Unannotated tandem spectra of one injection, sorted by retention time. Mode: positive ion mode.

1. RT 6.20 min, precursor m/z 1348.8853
<peaks>
686.4378|100
685.4343|97
221.6058|10
273.0295|4
431.6427|4
158.5351|3
</peaks>

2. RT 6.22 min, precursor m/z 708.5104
<peaks>
495.2652|100
439.2027|62
551.3273|57
383.1400|40
607.3901|30
327.0776|24
57.0705|16
663.4520|7
55.0281|4
</peaks>

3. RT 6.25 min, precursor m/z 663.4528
<peaks>
495.2649|100
439.2025|66
383.1400|48
327.0775|38
551.3276|37
57.0705|25
607.3906|8
251.0459|4
55.0279|3
</peaks>

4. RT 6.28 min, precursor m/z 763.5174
<peaks>
101.0712|100
59.0610|45
496.2669|11
223.1686|11
60.0449|7
223.1907|6
303.3358|6
363.8735|5
</peaks>

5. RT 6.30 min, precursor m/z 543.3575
<peaks>
380.2948|100
398.3043|44
144.0443|16
303.3324|11
507.3357|10
479.1808|6
61.8981|6
525.3489|6
101.9023|6
</peaks>

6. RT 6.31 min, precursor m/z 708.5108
<peaks>
495.2654|100
439.2031|63
551.3275|48
383.1403|45
607.3897|29
327.0778|24
57.0705|16
222.2117|7
663.4483|6
55.0283|4
551.2362|3
</peaks>

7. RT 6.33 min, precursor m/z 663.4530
<peaks>
495.2649|100
439.2026|68
383.1402|68
327.0777|62
551.3280|42
57.0705|32
607.3904|7
251.0466|6
55.0281|4
495.3492|4
439.1332|3
</peaks>

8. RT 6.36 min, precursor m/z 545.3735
<peaks>
278.1046|100
260.0942|31
232.0992|20
259.0858|7
155.0599|6
133.0516|5
129.0572|5
</peaks>

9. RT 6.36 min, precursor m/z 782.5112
<peaks>
74.0970|100
237.1483|32
303.3374|17
57.0706|12
219.1371|11
177.1272|7
179.1073|7
311.1115|6
317.1542|5
</peaks>

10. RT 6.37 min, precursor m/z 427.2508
<peaks>
229.0012|100
214.9857|58
427.2511|48
213.0064|29
281.0690|22
247.0119|21
198.9908|20
197.0114|19
265.0738|19
232.9961|18
297.0634|18
230.9808|12
279.0887|8
248.9907|8
295.0839|7
81.0703|5
210.9901|4
347.1529|3
</peaks>

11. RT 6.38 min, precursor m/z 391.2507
<peaks>
313.0949|100
391.2510|68
297.1001|62
339.1469|59
285.0637|58
281.1055|54
323.1521|48
253.0740|43
255.0531|40
269.0689|39
227.0220|39
257.0321|36
243.0162|32
214.9851|21
225.0430|20
229.0013|20
295.1183|20
241.0372|19
271.0483|19
311.1163|18
239.0586|18
365.1973|16
</peaks>

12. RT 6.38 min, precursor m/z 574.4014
<peaks>
74.0969|100
219.8073|17
57.0706|14
501.3104|11
305.0935|8
361.1552|8
445.2488|6
303.3204|4
417.2186|4
404.8547|3
198.9765|3
</peaks>

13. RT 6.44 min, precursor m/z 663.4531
<peaks>
495.2650|100
439.2036|73
383.1402|63
327.0776|48
551.3259|42
57.0704|25
223.1883|10
607.3951|7
251.0449|6
409.1642|5
242.8576|5
543.9144|5
536.5690|5
87.9585|4
</peaks>

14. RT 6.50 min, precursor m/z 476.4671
<peaks>
74.0970|100
222.1601|12
222.1373|11
57.0705|7
303.3106|7
57.9141|5
</peaks>

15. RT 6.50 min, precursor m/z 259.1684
<peaks>
74.0970|100
57.0705|13
71.0861|3
</peaks>

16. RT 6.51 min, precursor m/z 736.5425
<peaks>
74.0970|100
57.0704|14
495.2640|13
221.0691|7
383.1387|6
551.3260|5
221.0936|5
439.2008|5
327.0781|3
</peaks>

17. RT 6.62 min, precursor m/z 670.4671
<peaks>
119.0856|100
223.1636|14
133.0649|11
259.2000|7
213.0057|6
615.0098|6
107.0390|6
660.2966|6
84.8688|6
132.1193|6
</peaks>

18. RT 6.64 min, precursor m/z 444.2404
<peaks>
74.0969|100
223.1606|12
223.1819|11
303.3236|7
316.3925|7
265.1591|6
368.0287|6
</peaks>

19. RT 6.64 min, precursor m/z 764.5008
<peaks>
74.0970|100
57.0706|24
163.0754|18
219.1368|15
191.1063|10
223.1636|7
361.1562|7
155.0702|4
435.2832|4
54.9260|3
342.0638|3
92.8813|3
</peaks>

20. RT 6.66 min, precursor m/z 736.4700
<peaks>
74.0970|100
219.1381|49
57.0706|37
163.0753|27
191.1060|21
223.1737|11
495.2634|10
361.1574|9
223.1520|8
439.2062|7
408.8532|6
417.2184|6
551.3320|6
319.3601|6
</peaks>

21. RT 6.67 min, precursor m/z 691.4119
<peaks>
219.1378|100
163.0755|74
191.1067|37
57.0704|23
223.1673|15
361.1555|12
417.2209|10
305.0911|8
462.6657|8
624.4655|7
138.8470|6
274.8918|6
117.8433|5
</peaks>

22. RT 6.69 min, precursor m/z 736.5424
<peaks>
74.0970|100
57.0705|18
223.1718|13
219.1390|11
495.2641|11
163.0756|8
551.3267|8
578.7613|6
285.0786|6
535.0524|6
414.7035|6
52.0254|6
161.0599|6
191.1064|6
94.9477|5
</peaks>

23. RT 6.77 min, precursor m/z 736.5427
<peaks>
74.0970|100
551.3260|35
495.2689|20
607.3909|18
57.0705|15
663.4474|15
439.2006|10
303.3131|4
364.2977|4
617.9675|4
144.9131|4
150.0895|4
67.0382|3
</peaks>

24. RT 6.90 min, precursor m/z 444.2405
<peaks>
74.0969|100
218.7930|13
218.7708|12
303.3199|8
276.1053|4
</peaks>

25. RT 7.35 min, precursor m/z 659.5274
<peaks>
474.3133|100
74.0970|57
530.3752|47
418.2502|47
362.1882|34
586.4389|20
306.1253|20
57.0705|14
474.3901|5
226.0987|4
282.1622|4
223.1613|3
</peaks>

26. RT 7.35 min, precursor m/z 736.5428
<peaks>
74.0969|100
57.0705|19
495.2650|15
439.1985|7
223.1461|6
223.1670|6
551.3199|6
79.0988|6
303.3085|6
465.9261|5
552.6363|5
</peaks>

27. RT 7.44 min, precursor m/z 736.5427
<peaks>
74.0970|100
495.2645|12
57.0705|12
223.1619|7
439.2016|7
303.3221|6
551.3255|5
203.8865|4
104.8716|4
</peaks>

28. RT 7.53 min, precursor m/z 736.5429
<peaks>
74.0970|100
57.0705|13
303.3356|10
495.2639|10
551.3252|6
654.0958|6
288.3376|6
238.7707|5
</peaks>

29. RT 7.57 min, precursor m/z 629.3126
<peaks>
74.0970|100
259.1672|10
303.3185|9
454.4058|6
53.9493|5
93.8892|5
</peaks>

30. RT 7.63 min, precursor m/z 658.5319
<peaks>
74.0970|100
473.3156|38
417.2581|24
529.3792|21
57.0706|10
361.1935|9
303.3082|8
303.3412|8
75.0997|6
585.4414|6
124.9864|6
230.0223|6
518.1382|5
</peaks>

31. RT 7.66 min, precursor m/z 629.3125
<peaks>
74.0969|100
259.1684|14
223.1698|8
535.1081|6
107.1306|5
136.9158|5
</peaks>

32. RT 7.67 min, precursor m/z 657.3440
<peaks>
74.0970|100
218.8587|12
218.8827|10
259.1683|7
303.3160|5
348.0102|4
147.1848|3
439.5144|3
468.7684|3
155.0228|3
</peaks>

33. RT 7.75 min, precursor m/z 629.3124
<peaks>
74.0969|100
259.1679|12
223.1618|6
477.1085|5
166.9367|5
81.0277|5
378.6982|5
519.4047|5
137.0117|4
</peaks>

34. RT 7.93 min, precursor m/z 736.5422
<peaks>
74.0970|100
57.0705|14
495.2653|12
383.1367|8
439.2019|7
223.1722|7
</peaks>

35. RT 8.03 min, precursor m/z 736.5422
<peaks>
74.0970|100
57.0705|15
495.2655|13
439.2031|9
551.3281|6
383.1401|6
607.3906|4
327.0770|3
</peaks>

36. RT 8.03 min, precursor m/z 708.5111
<peaks>
495.2654|100
439.2024|72
551.3271|61
383.1399|48
607.3913|33
327.0783|21
57.0705|12
663.4520|9
223.1558|5
147.1152|5
77.9673|4
609.4340|4
366.1393|4
</peaks>

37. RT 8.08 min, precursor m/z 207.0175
<peaks>
115.9642|100
133.9746|50
165.1131|13
184.0017|10
116.9723|8
148.0865|5
124.0869|5
165.9909|5
166.0971|4
156.9905|4
83.0607|3
</peaks>

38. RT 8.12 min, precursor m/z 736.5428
<peaks>
74.0969|100
219.8998|18
57.0706|16
495.2661|8
303.3307|6
551.3300|6
383.1420|5
439.2013|4
444.1152|4
148.1198|3
</peaks>

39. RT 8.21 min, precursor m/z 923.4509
<peaks>
74.0970|100
259.1685|37
303.3158|12
309.0792|5
808.6337|5
613.1799|5
88.9792|5
129.1557|5
</peaks>

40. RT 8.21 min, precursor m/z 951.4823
<peaks>
74.0970|100
259.1687|29
223.1690|11
287.1986|10
303.3181|6
358.6808|6
73.0924|5
851.7863|5
217.8061|5
594.0795|5
</peaks>

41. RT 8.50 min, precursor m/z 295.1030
<peaks>
283.0302|100
266.9983|33
91.0577|32
281.0509|27
73.0471|18
225.0417|15
223.1554|7
163.8149|7
265.0186|6
142.1608|6
</peaks>

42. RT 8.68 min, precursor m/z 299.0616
<peaks>
299.0609|100
285.0286|31
283.0287|16
268.9946|14
91.0578|8
73.0472|7
</peaks>

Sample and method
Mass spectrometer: Q Exactive HF
Study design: Non-targeted metabolomics compares Pseudomonas donghuensis SVBP6 wild type with a mutant strain, sampled at different growth phases, to find a fungistatic metabolite. Medium-only controls and blanks are included.
Run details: run type: medium control
Study: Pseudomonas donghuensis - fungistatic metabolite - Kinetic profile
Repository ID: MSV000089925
